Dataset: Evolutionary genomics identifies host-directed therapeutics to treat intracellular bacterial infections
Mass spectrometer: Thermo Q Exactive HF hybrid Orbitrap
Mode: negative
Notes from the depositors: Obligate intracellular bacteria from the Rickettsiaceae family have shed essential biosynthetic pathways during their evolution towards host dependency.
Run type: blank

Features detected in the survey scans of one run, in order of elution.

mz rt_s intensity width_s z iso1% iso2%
413.0033 765 1.9e5 2 - - -
432.9390 765 1.6e5 3 - - -
331.0003 765 1.6e5 3 - - -
495.0063 765 1.3e5 2 - - -
398.9880 765 1.3e5 2 - - -
234.9756 765 1.3e5 2 - - -
480.9905 765 1.3e5 2 - - -
427.0190 765 1.1e5 2 - - -
345.0159 765 1.0e5 12 - - -
560.9789 765 9.7e4 4 - - -
577.0101 765 8.9e4 1 - - -
316.9846 765 8.8e4 3 - - -
478.9753 765 8.6e4 9 - - -
492.9913 765 7.4e4 9 - - -
642.9824 765 7.4e4 2 - - -
384.9706 765 7.0e4 2 - - -
282.9483 766 2.4e5 6 - - -
350.9360 766 1.8e5 5 - - -
268.9329 766 1.7e5 4 - - -
500.9267 766 6.8e4 2 - - -
364.9514 766 1.7e5 5 - - -
260.8735 766 1.2e5 5 - - -
342.8766 766 7.2e4 4 - - -
314.9689 770 7.8e4 13 - - -
410.9879 770 1.0e5 11 - - -
396.9719 771 9.9e4 11 - - -
328.9846 771 9.9e4 12 - - -
246.9812 771 8.3e4 13 - - -
